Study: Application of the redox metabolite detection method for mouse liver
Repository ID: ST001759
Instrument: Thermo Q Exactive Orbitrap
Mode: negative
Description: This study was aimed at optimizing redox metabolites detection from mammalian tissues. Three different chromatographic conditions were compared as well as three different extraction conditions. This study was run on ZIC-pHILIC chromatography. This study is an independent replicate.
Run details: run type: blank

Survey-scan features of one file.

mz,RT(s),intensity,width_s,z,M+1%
466.989,371,1.2e4,11,-,-
94.030,371,1.1e4,14,-,-
321.174,371,1.1e4,9,-,-
212.075,373,1.7e4,29,-,-
116.072,373,1.7e4,18,-,-
172.106,373,1.2e4,6,-,-
409.167,373,1.2e4,6,-,-
197.155,374,1.8e4,17,-,-
522.322,374,1.6e4,18,-,-
344.854,374,1.5e4,5,-,-
192.103,374,1.4e4,8,-,-
219.165,374,1.4e4,9,-,-
234.150,374,1.2e4,6,-,-
94.977,376,2.0e4,6,-,-
219.940,376,2.0e4,24,-,-
169.135,376,1.7e4,12,-,-
359.892,376,1.6e4,9,-,-
225.026,376,1.4e4,5,-,-
251.202,376,1.4e4,5,-,-
178.096,376,1.2e4,9,-,-
358.881,377,2.2e4,8,-,-
257.925,377,2.2e4,8,-,-
380.863,377,1.9e4,8,-,-
102.064,377,1.6e4,8,-,-
254.907,377,1.6e4,20,-,-
168.050,377,1.5e4,18,-,-
197.958,377,1.4e4,6,-,-
135.082,377,1.3e4,6,-,-
112.004,377,1.2e4,8,-,-
542.793,377,1.2e4,6,-,-
187.061,379,2.2e4,53,-,-
234.932,379,2.2e4,5,-,-
163.040,379,1.6e4,8,-,-
126.020,379,1.5e4,14,-,-
153.056,379,1.3e4,8,-,-
156.952,379,1.3e4,9,-,-
699.482,379,1.2e4,5,-,-
164.955,380,2.3e4,11,-,-
162.957,380,2.1e4,9,-,-
86.025,380,1.8e4,8,-,-
140.035,380,1.7e4,27,-,-
201.077,380,1.6e4,15,-,-
197.082,380,1.5e4,11,-,-
376.862,380,1.5e4,14,-,-
130.931,380,1.3e4,11,-,-
139.015,380,1.3e4,6,-,-
136.017,380,1.2e4,6,-,-
227.129,382,2.1e4,6,-,-
236.096,382,2.1e4,6,-,-
145.087,382,1.8e4,21,-,-
290.029,382,1.6e4,24,-,-
215.093,382,1.4e4,6,-,-
101.981,382,1.3e4,15,-,-
398.873,382,1.3e4,17,-,-
381.374,382,1.3e4,23,-,-
315.058,382,1.2e4,13,-,-
438.865,382,1.2e4,8,-,-
394.965,383,2.3e4,5,-,-
136.974,383,1.9e4,8,-,-
291.160,383,1.8e4,6,-,-
490.874,383,1.6e4,5,-,-
152.044,383,1.5e4,9,-,-
307.264,383,1.3e4,11,-,-
275.169,383,1.3e4,17,-,-
288.887,383,1.2e4,6,-,-
259.955,383,1.2e4,5,-,-
179.056,385,2.3e4,12,-,-
130.087,385,2.0e4,20,-,-
207.945,385,1.6e4,11,-,-
295.228,385,1.5e4,8,-,-
167.072,385,1.4e4,8,-,-
239.129,385,1.4e4,9,-,-
442.834,385,1.3e4,9,-,-
119.035,385,1.2e4,8,-,-
456.833,385,1.2e4,3,-,-
84.991,385,1.2e4,12,-,-
440.861,387,2.0e4,6,-,-
180.034,387,1.8e4,9,-,-
238.889,387,1.7e4,5,-,-
207.103,387,1.7e4,11,-,-
234.932,387,1.6e4,9,-,-
242.176,387,1.5e4,17,-,-
224.028,387,1.3e4,18,-,-
137.941,388,2.1e4,27,-,-
182.010,388,2.0e4,14,-,-
126.092,388,1.8e4,12,-,-
125.900,388,1.7e4,15,-,-
183.139,388,1.6e4,12,-,-
113.036,388,1.4e4,15,-,-
313.910,388,1.3e4,12,-,-
267.160,388,1.2e4,3,-,-
395.390,388,1.1e4,9,-,-
181.087,388,1.1e4,9,-,-
156.955,390,1.8e4,9,-,-
192.103,390,1.8e4,15,-,-
112.999,390,1.7e4,41,-,-
166.066,390,1.3e4,9,-,-
253.145,391,2.0e4,17,-,-
394.864,391,1.3e4,3,-,-
293.143,391,1.2e4,9,-,-
168.013,391,1.1e4,9,-,-
180.989,393,2.3e4,11,-,-
136.975,393,2.1e4,8,-,-
197.958,393,2.1e4,42,-,-
314.887,393,1.2e4,5,-,-
94.978,394,2.1e4,9,-,-
85.004,394,1.8e4,15,-,-
77.970,394,1.8e4,59,-,-
123.020,394,1.7e4,9,-,-
355.188,394,1.5e4,9,-,-
130.051,394,1.5e4,29,-,-
130.087,394,1.4e4,9,-,-
156.952,394,1.2e4,27,-,-
109.041,396,2.5e4,84,-,-
194.906,396,2.1e4,18,-,-
283.256,396,2.1e4,5,-,-
188.093,396,1.7e4,6,-,-
526.819,396,1.2e4,5,-,-
335.051,396,1.1e4,11,-,-
116.072,397,2.3e4,21,-,-
139.077,397,2.2e4,60,-,-
105.056,397,2.0e4,12,-,-
97.030,397,1.7e4,60,-,-
236.174,397,1.7e4,29,-,-
225.150,397,1.5e4,8,-,-
130.931,397,1.4e4,11,-,-
250.153,397,1.3e4,6,-,-
341.115,397,1.3e4,6,-,-
141.019,397,1.2e4,6,-,-
116.935,399,1.9e4,6,-,-
178.096,399,1.6e4,8,-,-
297.280,399,1.3e4,15,-,-
234.150,399,1.2e4,12,-,-
182.989,399,1.2e4,11,-,-
137.987,400,2.0e4,53,-,-
306.897,400,2.0e4,15,-,-
179.056,400,1.9e4,23,-,-
699.482,400,1.5e4,15,-,-
293.143,400,1.5e4,11,-,-
166.015,400,1.5e4,6,-,-
377.984,400,1.3e4,11,-,-
236.979,402,1.9e4,5,-,-
168.050,402,1.6e4,14,-,-
290.029,402,1.2e4,5,-,-
167.108,403,1.9e4,12,-,-
211.145,403,1.7e4,8,-,-
188.093,403,1.6e4,9,-,-
173.118,403,1.6e4,21,-,-
260.918,403,1.4e4,18,-,-
94.038,403,1.3e4,15,-,-
438.866,403,1.3e4,12,-,-
122.036,403,1.2e4,8,-,-
78.967,403,1.2e4,6,-,-
113.097,403,1.2e4,11,-,-
206.163,403,1.2e4,15,-,-
224.028,405,1.8e4,6,-,-
181.087,405,1.5e4,6,-,-
156.955,406,2.4e4,24,-,-
107.934,406,2.3e4,48,-,-
252.073,406,2.1e4,8,-,-
240.059,406,1.6e4,6,-,-
259.921,406,1.5e4,8,-,-
313.079,406,1.5e4,12,-,-
140.035,406,1.5e4,11,-,-
167.072,406,1.5e4,14,-,-
166.051,406,1.4e4,11,-,-
179.072,406,1.3e4,8,-,-
105.960,406,1.1e4,8,-,-
138.942,408,2.5e4,142,-,-
123.056,408,2.4e4,214,-,-
336.870,408,1.7e4,6,-,-
108.046,408,1.5e4,12,-,-
313.910,408,1.3e4,6,-,-
241.057,408,1.3e4,18,-,-
123.020,408,1.3e4,11,-,-
498.832,408,1.2e4,6,-,-
134.865,408,1.2e4,12,-,-
409.167,408,1.2e4,9,-,-
244.985,409,2.3e4,9,-,-
180.034,409,2.2e4,24,-,-
223.077,409,2.0e4,6,-,-
119.035,409,1.9e4,9,-,-
221.155,409,1.8e4,9,-,-
262.153,411,2.0e4,18,-,-
100.040,411,1.6e4,6,-,-
102.064,411,1.5e4,15,-,-
116.935,411,1.5e4,8,-,-
464.992,411,1.4e4,11,-,-
197.155,411,1.4e4,6,-,-
254.919,411,1.4e4,5,-,-
185.964,411,1.4e4,8,-,-
89.043,411,1.3e4,8,-,-
421.227,411,1.2e4,5,-,-
91.773,411,1.1e4,6,-,-
187.061,412,1.9e4,11,-,-
139.015,412,1.9e4,12,-,-
348.883,412,1.6e4,11,-,-
197.118,412,1.3e4,6,-,-
406.903,412,1.3e4,8,-,-
425.259,412,1.2e4,5,-,-
